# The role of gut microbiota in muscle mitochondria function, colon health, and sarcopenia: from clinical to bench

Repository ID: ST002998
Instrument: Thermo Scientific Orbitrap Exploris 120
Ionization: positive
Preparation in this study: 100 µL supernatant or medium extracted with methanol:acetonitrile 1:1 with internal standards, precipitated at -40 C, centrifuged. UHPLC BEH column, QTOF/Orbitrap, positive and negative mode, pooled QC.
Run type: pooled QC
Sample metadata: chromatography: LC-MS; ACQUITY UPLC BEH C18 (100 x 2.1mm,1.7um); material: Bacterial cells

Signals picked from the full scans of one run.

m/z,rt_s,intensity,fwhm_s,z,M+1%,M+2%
689.4,162,2.2e7,5,1,41,9
229.2,163,5.4e7,3,1,13,-
252.1,163,7.3e6,3,-,-,-
104.1,163,1.3e8,4,1,5,-
221.2,165,7.1e7,4,1,11,-
330.1,165,9.6e6,3,1,9,-
118.1,165,3.2e8,4,1,5,-
235.2,165,1.5e8,3,1,11,-
246.2,167,9.3e6,3,-,-,-
132.1,167,3.6e8,3,1,7,-
86.1,167,1.5e8,4,1,5,-
247.2,167,3.6e7,4,1,11,-
397.2,168,1.0e7,3,1,21,-
530.3,169,9.6e7,4,1,32,5
270.2,169,9.1e6,3,-,-,-
552.3,169,8.7e6,3,-,-,-
279.1,170,1.1e7,7,-,-,-
652.4,171,2.0e8,4,1,36,8
150.1,171,9.2e7,2,1,8,6
242.2,171,2.2e7,3,1,12,3
266.1,171,9.9e6,3,1,12,-
72.5,171,8.3e6,4,-,-,-
189.1,172,4.6e7,3,1,9,-
674.4,172,4.5e7,5,1,35,7
133.0,172,2.3e7,3,-,-,-
805.4,172,1.5e7,3,1,49,16
241.2,173,1.2e7,3,-,-,-
138.1,173,2.0e7,3,1,12,-
304.2,174,7.6e6,3,1,31,-
1100.6,175,2.2e7,3,1,69,23
576.3,175,1.7e7,9,1,31,6
411.3,175,7.1e6,3,1,20,-
260.2,175,6.1e7,3,-,-,-
175.1,175,1.7e7,3,1,8,-
215.1,177,1.4e8,3,1,11,-
212.1,177,2.6e7,3,1,10,-
470.3,177,2.1e7,5,1,22,-
282.1,177,7.2e6,3,-,-,-
205.1,177,4.3e7,4,1,9,-
261.2,177,2.4e7,3,1,10,2
486.3,177,7.8e6,5,1,23,-
380.2,177,7.5e6,3,1,15,-
246.1,178,6.9e7,2,1,20,2
256.2,178,2.5e7,2,1,14,-
286.2,179,9.9e6,4,-,-,-
631.3,179,8.2e6,3,1,35,7
340.2,179,7.6e6,3,1,16,13
395.2,179,7.5e6,5,1,16,-
376.2,179,1.3e7,3,1,32,-
366.2,181,2.6e8,3,1,19,2
276.2,181,9.8e6,3,1,14,-
118.1,181,2.2e8,3,1,5,-
269.2,181,2.1e8,3,1,13,1
254.2,181,1.9e8,2,-,-,-
72.1,181,9.3e7,3,-,-,-
706.3,181,1.5e7,3,1,36,11
316.2,181,1.1e7,3,1,14,-
328.1,181,1.1e7,3,1,14,-
182.1,182,8.1e7,3,1,9,-
165.1,182,2.1e7,3,-,-,-
254.2,183,3.3e8,3,1,11,-
136.9,186,5.6e7,2,1,2,15
332.9,187,8.0e7,3,1,6,30
234.9,187,5.8e7,4,1,4,21
528.8,187,2.9e7,3,1,11,-
626.8,187,2.6e7,3,1,14,-
430.9,187,1.8e7,3,1,9,-
628.8,187,1.3e7,3,1,13,21
530.8,187,1.3e7,3,1,10,18
724.8,187,7.9e6,3,1,18,-
192.0,187,4.2e7,3,1,5,14
116.1,187,1.8e7,4,1,6,-
387.9,187,1.5e7,3,1,9,29
583.9,187,1.1e7,3,1,14,-
681.9,187,1.1e7,3,1,15,-
176.9,187,1.0e7,5,1,1,26
485.9,187,7.8e6,3,1,13,-
290.0,187,7.2e6,3,1,31,22
158.1,190,1.1e7,4,1,6,-
196.0,190,8.7e6,3,1,8,-
508.2,191,1.8e7,3,1,24,5
466.2,191,7.9e6,3,1,21,13
254.2,192,6.0e7,2,1,16,-
674.3,192,3.9e7,3,1,38,9
712.3,192,2.9e7,3,1,38,14
1124.6,192,1.2e7,3,1,64,24
294.2,192,7.5e6,7,1,13,6
751.4,193,1.2e7,3,1,39,11
191.1,195,7.4e6,3,1,7,-
796.4,195,3.5e7,5,1,43,17
482.2,195,8.5e6,3,1,21,7
444.2,195,8.5e6,3,1,20,-
555.2,195,7.9e6,3,1,35,7
758.4,196,5.0e7,4,1,44,12
491.2,197,7.5e6,4,1,24,6
226.2,198,4.2e7,3,1,17,-
217.1,198,9.3e6,4,-,-,-
85.1,199,8.0e6,5,-,-,-
397.2,199,1.7e7,3,1,19,24
258.1,199,1.4e7,3,1,11,4
267.1,199,1.4e7,3,1,10,-
280.1,201,7.8e6,4,1,12,3
207.1,201,7.6e6,3,-,-,-
147.1,201,7.3e6,3,-,-,-
730.4,201,4.4e7,3,1,43,11
288.2,201,3.1e7,4,1,13,1
475.2,201,1.4e7,3,1,23,3
588.3,201,1.3e7,3,1,33,7
659.3,203,7.8e6,3,1,32,7
105.0,205,8.5e7,3,-,-,-
298.0,205,5.7e7,3,1,7,-
134.0,205,4.3e7,3,1,2,-
462.0,205,2.1e7,4,1,13,-
544.0,205,1.9e7,4,1,14,-
380.0,205,1.5e7,3,1,9,-
626.0,205,1.3e7,4,1,19,4
327.1,205,1.0e7,3,-,-,-
708.0,205,1.0e7,4,1,20,4
216.0,205,9.3e6,3,-,-,-
90.1,205,8.6e6,3,1,4,-
573.1,205,7.3e6,3,-,-,-
269.0,207,3.0e8,6,1,7,1
105.0,207,1.0e8,5,1,2,-
433.0,207,9.6e7,3,1,10,3
187.0,207,9.0e7,7,1,4,-
515.0,207,7.6e7,3,1,14,4
351.0,207,7.6e7,5,1,8,1
597.0,207,5.4e7,3,1,16,4
679.0,207,3.6e7,3,1,22,5
761.0,207,2.2e7,3,1,27,6
621.0,207,1.6e7,3,1,16,-
703.0,207,1.5e7,3,1,18,-
843.0,207,1.5e7,3,1,30,10
785.0,207,1.1e7,3,1,23,5
568.0,207,8.9e6,5,1,15,-
925.0,207,8.9e6,3,1,34,10
867.0,207,7.6e6,3,1,24,-
293.0,208,2.1e7,5,-,-,-
328.0,208,2.1e7,3,1,10,-
539.0,208,1.9e7,4,1,13,-
227.0,208,1.6e7,5,1,5,-
457.0,208,1.6e7,4,1,9,-
375.0,208,1.4e7,5,1,2,1
492.0,208,1.1e7,3,-,-,-
574.0,208,9.7e6,3,1,15,-
410.0,208,9.5e6,3,-,-,-
164.0,209,3.3e7,4,1,4,-
246.0,209,7.4e6,4,-,-,-
129.0,210,1.3e7,5,-,-,-
184.1,211,4.0e7,3,1,7,-
162.1,211,8.0e7,3,1,8,-
228.1,211,1.9e7,3,1,5,11
260.2,213,1.3e7,5,-,-,-
274.2,213,3.0e7,3,1,12,-
146.1,213,1.8e7,3,1,5,-
261.1,214,4.4e7,3,1,12,-
288.2,214,1.4e7,4,1,11,-
129.1,214,9.6e6,3,-,-,-
283.1,214,9.1e6,5,-,-,-
176.1,215,1.1e7,3,1,8,-
166.1,216,6.3e7,3,1,5,4
244.1,216,4.3e7,3,1,10,-
188.0,216,3.1e7,3,1,6,4
319.2,216,7.9e6,3,1,13,-
230.1,217,1.4e7,3,1,10,-
213.1,217,8.7e6,7,-,-,-
755.4,217,8.0e6,3,1,41,9
162.1,219,9.4e6,7,-,-,-
455.2,220,2.5e7,3,1,21,4
217.1,220,1.7e7,3,1,7,8
477.2,220,1.0e7,3,1,23,-
133.1,221,3.1e7,3,1,4,-
260.2,221,2.9e7,5,1,13,-
104.1,221,2.3e7,3,-,-,-
106.0,221,1.9e7,3,1,3,-
200.1,221,1.7e7,4,1,10,-
679.4,221,1.6e7,3,1,30,7
156.1,221,8.8e7,3,1,7,-
247.1,221,2.5e7,3,1,10,-
203.1,221,1.6e7,3,-,-,-
560.3,221,8.4e6,3,1,31,-
110.1,221,7.4e6,4,-,-,-
270.2,222,1.5e7,5,1,12,5
389.2,222,9.3e6,3,1,19,-
246.2,223,3.8e7,2,-,-,-
813.4,223,7.3e6,3,1,43,13
274.2,225,2.0e7,3,1,11,-
525.3,225,1.9e7,4,-,-,-
233.1,225,9.6e6,3,-,-,-
446.2,226,6.6e7,4,1,22,4
748.4,226,3.8e7,4,1,41,13
258.1,227,8.6e7,2,-,-,-
441.2,227,3.3e7,3,1,21,4
526.3,227,9.0e6,5,1,30,-
160.1,227,1.4e7,3,1,8,-
344.2,227,1.2e7,7,-,-,-
258.1,228,5.6e8,3,1,9,1
280.1,228,2.6e7,3,1,8,-
628.3,228,1.3e7,4,1,32,-
515.2,228,8.4e6,3,-,-,-
176.1,229,7.2e6,3,-,-,-
286.1,230,3.2e7,3,1,11,-
360.1,230,1.2e7,5,-,-,-
365.1,230,1.2e7,6,1,13,4
214.1,230,1.1e7,5,-,-,-
746.4,231,1.4e7,4,1,40,-
578.2,231,1.3e7,3,1,29,7
361.2,231,1.1e7,3,-,-,-
216.1,231,9.9e6,3,-,-,-
175.1,231,7.7e6,3,-,-,-
148.1,231,1.9e8,3,1,6,1
229.1,231,6.1e7,3,1,9,-
148.1,232,2.1e8,2,1,6,1
130.0,232,3.7e7,3,1,5,-
84.0,232,1.1e7,3,-,-,-
102.1,232,1.1e7,3,-,-,-
485.3,233,5.8e7,3,1,25,4
246.2,233,2.1e7,3,1,12,-
201.1,234,8.4e6,3,1,11,-
357.2,234,8.3e6,3,-,-,-
134.0,235,2.8e7,3,1,5,-
249.1,235,1.1e7,3,1,11,-
525.3,235,9.4e7,5,1,29,5
383.2,235,8.2e6,5,-,-,-
320.1,235,7.7e6,3,1,13,-
501.2,237,7.6e6,3,1,27,-
258.1,237,5.0e7,2,1,14,-
596.3,237,2.5e7,3,1,27,7
218.1,237,1.6e7,3,-,-,-
276.2,237,1.1e7,3,1,8,-
568.8,238,2.3e7,4,1,22,-
569.3,238,1.5e7,4,-,-,-
219.1,239,2.1e7,3,1,10,-
186.1,239,7.2e6,4,1,13,-
582.3,240,5.4e7,3,1,32,6
266.1,240,7.8e6,3,1,10,-
245.1,241,4.6e7,3,-,-,-
706.3,241,8.2e6,3,1,36,12
618.3,241,7.1e6,4,1,31,7
199.1,241,1.5e7,5,1,11,-
389.2,242,1.8e7,3,1,20,3
246.2,243,3.7e7,4,1,9,-
576.3,243,3.0e7,5,1,22,-
576.8,243,1.8e7,5,-,-,-
230.1,245,1.0e7,4,-,-,-
286.1,245,8.9e6,3,1,21,-
248.2,245,8.9e6,3,1,11,6
653.4,246,7.5e6,3,1,33,10
229.1,246,7.5e6,6,-,-,-
241.0,247,7.3e6,5,1,6,17
373.2,248,9.1e6,3,-,-,-
258.1,248,8.5e6,3,-,-,-
244.1,248,7.1e6,5,-,-,-
386.2,249,1.2e7,3,1,16,-
400.2,251,8.6e6,3,1,18,-
218.1,253,3.8e7,3,1,9,-
657.3,253,7.7e6,6,1,32,10
234.1,254,8.5e6,3,1,9,-
471.3,254,7.2e6,7,1,24,-
232.1,255,1.1e7,5,1,8,-
641.3,255,1.1e7,4,1,31,6
644.3,256,1.0e7,3,1,30,9
216.1,256,9.0e6,5,1,9,-
577.2,257,7.6e6,3,1,28,-
277.1,258,1.4e7,3,1,12,-
372.2,258,1.3e7,4,1,17,-
751.4,259,7.3e6,3,1,42,9
462.2,261,1.9e7,3,1,23,4
432.2,261,8.7e6,3,1,17,-
597.3,261,8.2e6,3,1,29,-
276.1,261,7.6e6,3,-,-,-
519.2,262,8.6e6,3,1,27,9
247.1,263,1.2e7,3,1,9,-
577.8,263,1.1e7,5,1,23,-
341.7,265,9.7e6,3,-,-,-
337.2,267,1.0e7,9,1,14,2
553.3,270,2.9e7,3,1,18,-
553.8,270,1.7e7,3,1,8,-
675.3,271,1.8e7,3,1,33,8
391.2,273,8.2e6,4,-,-,-
532.8,275,1.1e7,4,1,19,-
409.0,276,1.3e7,4,1,13,4
418.7,277,8.7e6,4,1,11,-
309.2,285,2.6e7,5,1,13,2
666.8,286,1.3e7,3,1,30,-
667.3,286,9.4e6,3,1,12,-
175.1,287,4.8e8,3,1,7,-
319.1,287,1.2e7,3,1,14,-
175.1,289,5.2e8,7,1,6,-
349.2,289,8.7e6,5,1,13,-
147.1,291,1.1e8,2,1,14,1
147.1,293,2.3e8,3,1,6,-
130.1,293,4.8e7,4,1,6,-
84.1,293,9.4e6,4,1,5,-
189.2,295,3.5e7,4,1,9,-
373.2,303,1.2e7,5,1,18,2
357.2,305,1.7e7,4,1,17,2
151.6,309,1.4e7,2,1,2,-
151.6,310,2.1e7,4,1,1,-
175.1,319,2.2e7,10,-,-,-
